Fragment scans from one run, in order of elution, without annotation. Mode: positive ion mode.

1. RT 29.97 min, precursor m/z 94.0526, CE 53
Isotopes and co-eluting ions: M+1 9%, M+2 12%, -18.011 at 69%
	52.019[0.781]
	67.022[0.422]
	92.001[1.000]

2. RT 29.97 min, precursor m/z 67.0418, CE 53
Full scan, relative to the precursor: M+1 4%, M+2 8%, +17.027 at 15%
	66.034[0.654]
	67.029[1.000]

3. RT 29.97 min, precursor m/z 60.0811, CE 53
	60.045[0.118]
	60.081[1.000]

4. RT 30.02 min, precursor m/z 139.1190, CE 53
	59.088[0.300]
	92.002[0.445]
	92.110[1.000]
	93.045[0.660]
	98.060[0.925]
	104.874[0.333]
	121.040[0.714]

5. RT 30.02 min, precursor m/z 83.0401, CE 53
	53.333[0.805]
	62.369[0.843]
	64.146[1.000]
	74.220[0.784]
	75.916[0.777]

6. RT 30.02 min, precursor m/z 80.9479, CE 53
	53.998[0.407]
	54.034[1.000]

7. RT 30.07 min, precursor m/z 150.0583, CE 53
	56.050[0.738]
	61.011[1.000]
	92.001[0.517]
	104.053[0.643]

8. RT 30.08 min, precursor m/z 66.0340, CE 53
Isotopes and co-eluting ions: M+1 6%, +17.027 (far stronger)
	58.895[0.059]
	66.034[1.000]

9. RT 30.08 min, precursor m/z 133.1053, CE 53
	50.906[0.729]
	64.751[0.801]
	87.666[0.961]
	112.364[1.000]

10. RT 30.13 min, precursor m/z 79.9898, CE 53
	50.727[0.988]
	51.692[1.000]

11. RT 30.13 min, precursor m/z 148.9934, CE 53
	54.361[0.536]
	66.289[0.708]
	74.146[0.666]
	77.556[0.770]
	79.996[0.652]
	92.002[1.000]
	110.012[0.655]

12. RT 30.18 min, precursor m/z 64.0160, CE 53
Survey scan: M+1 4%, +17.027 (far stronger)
	56.409[0.424]
	64.019[1.000]

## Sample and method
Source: Mus musculus
MS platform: Thermo Q Exactive Orbitrap
Material: duodenum intestinal content
Treatment: vehicle (saline)
Time: 4 h after injection
Sample: chromatography: HILIC; Merck SeQuant ZIC-HILIC (150 x 2.1 mm, 5 µm); sample source: Intestinal content; treatment group: Vehicle
Project: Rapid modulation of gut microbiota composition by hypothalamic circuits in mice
